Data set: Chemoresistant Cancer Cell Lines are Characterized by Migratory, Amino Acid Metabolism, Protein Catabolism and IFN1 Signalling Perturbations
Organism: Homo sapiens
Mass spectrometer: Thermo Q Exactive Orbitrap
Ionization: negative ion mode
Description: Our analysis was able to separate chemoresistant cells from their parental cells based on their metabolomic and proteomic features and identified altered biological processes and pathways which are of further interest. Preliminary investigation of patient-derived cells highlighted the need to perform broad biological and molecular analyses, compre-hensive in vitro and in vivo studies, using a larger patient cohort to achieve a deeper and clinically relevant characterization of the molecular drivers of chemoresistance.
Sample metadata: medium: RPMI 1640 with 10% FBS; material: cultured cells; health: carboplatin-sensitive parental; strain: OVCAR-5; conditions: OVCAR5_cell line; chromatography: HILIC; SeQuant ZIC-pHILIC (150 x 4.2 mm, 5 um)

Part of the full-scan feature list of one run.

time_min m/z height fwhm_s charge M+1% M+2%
5.77 98.9335 2.2e6 21 - - -
5.81 294.7299 3.2e5 19 - - -
5.81 203.8141 3.0e5 12 - - -
5.81 205.7935 2.8e5 10 - - -
5.84 205.8162 3.2e5 33 - - -
5.86 98.9335 2.1e6 10 - - -
5.87 354.0517 7.7e5 46 - - -
5.87 108.9960 3.0e5 25 - - -
5.87 477.6277 2.4e5 73 - - -
5.90 384.6997 7.7e5 113 - - -
5.92 376.0138 2.5e5 26 - - -
5.97 296.0818 4.5e5 46 - - -
5.98 367.7291 7.9e5 114 - - -
5.98 363.7328 7.6e5 115 - - -
6.00 351.1016 6.1e5 32 - - -
6.00 473.6315 3.8e5 56 - - -
6.00 91.9390 3.3e5 25 - - -
6.01 98.9335 2.2e6 5 - - -
6.01 228.1263 8.5e5 27 - - -
6.03 307.1116 1.7e6 32 - - -
6.03 205.8001 2.4e5 14 - - -
6.03 229.1326 2.4e5 20 - - -
6.07 294.8096 3.5e5 58 - - -
6.09 198.8294 3.1e5 67 - - -
6.10 98.9335 2.1e6 6 - - -
6.12 136.9278 3.5e5 36 - - -
6.13 480.6221 2.6e5 32 - - -
6.15 308.1149 3.0e5 40 - - -
6.19 176.8675 9.2e5 87 - - -
6.19 259.7823 4.4e5 91 - - -
6.24 171.8712 1.6e6 82 - - -
6.27 470.6313 2.5e6 105 - - -
6.27 475.6297 4.4e5 51 - - -
6.27 395.7594 4.1e5 56 - - -
6.27 260.8037 3.2e5 40 - - -
6.28 183.8886 1.6e6 62 - - -
6.30 478.6235 1.3e6 76 - - -
6.30 153.8782 8.5e5 67 - - -
6.30 377.7487 7.8e5 69 - - -
6.30 141.9204 7.3e5 82 - - -
6.31 288.8162 2.6e6 75 - - -
6.31 292.8129 1.5e6 75 - - -
6.31 393.7622 7.0e5 50 - - -
6.31 89.9406 6.9e5 36 - - -
6.31 143.9185 4.2e5 80 - - -
6.31 470.6758 4.0e5 56 - - -
6.33 304.8298 2.2e6 63 1 6 -
6.33 302.8316 1.6e6 68 - - -
6.33 185.8864 1.4e6 67 - - -
6.33 379.7468 1.3e6 70 - - -
6.33 381.7443 9.1e5 62 - - -
6.33 186.9054 6.2e5 15 - - -
6.33 388.6949 3.1e5 11 - - -
6.33 294.8108 2.8e5 8 - - -
6.33 543.5963 2.3e5 24 - - -
6.34 454.6635 5.4e5 72 - - -
6.36 178.8657 8.5e5 80 - - -
6.36 180.8640 2.4e5 71 - - -
6.37 212.7998 2.2e6 122 - - -
6.37 169.8731 1.8e6 79 - - -
6.39 218.7927 5.9e5 65 - - -
6.39 528.4552 2.6e5 12 - - -
6.42 187.8391 1.9e6 76 - - -
6.42 187.8846 3.5e5 54 - - -
6.45 119.9513 1.6e6 75 - - -
6.45 306.8279 1.0e6 61 - - -
6.45 155.8763 8.6e5 59 - - -
6.45 203.8796 7.8e5 72 - - -
6.45 318.8091 2.7e5 17 - - -
6.48 217.8954 9.6e5 63 - - -
6.50 191.8349 9.5e5 68 - - -
6.50 96.9695 4.9e5 10 - - -
6.50 280.7673 2.9e5 36 - - -
6.51 189.8370 2.1e6 76 - - -
6.51 228.8742 2.3e5 38 - - -
6.53 212.8801 5.0e5 60 - - -
6.53 466.6814 2.4e5 36 - - -
6.54 468.6792 4.9e5 60 - - -
6.54 530.4531 2.9e5 25 - - -
6.56 121.9495 7.7e5 78 - - -
6.56 330.6619 4.6e5 43 - - -
6.56 173.8694 3.9e5 75 - - -
6.56 452.6654 2.6e5 67 - - -
6.56 312.6962 2.4e5 5 - - -
6.57 561.5618 2.0e6 76 - - -
6.57 567.5562 8.4e5 68 - - -
6.57 398.7148 2.5e5 36 - - -
6.60 223.8428 5.4e5 66 - - -
6.60 278.7697 4.4e5 46 - - -
6.60 294.1788 3.4e5 36 - - -
6.65 128.9171 3.5e5 53 - - -
6.65 235.1698 2.6e5 30 - - -
6.66 89.9406 7.0e5 24 - - -
6.66 276.7721 2.9e5 46 - - -
6.66 552.5964 2.9e5 32 - - -
6.68 210.8820 2.2e6 73 - - -
6.68 494.5914 1.3e6 46 - - -
6.68 180.8715 7.3e5 62 - - -
6.68 496.5889 5.9e5 28 - - -
6.68 456.6617 4.5e5 79 - - -
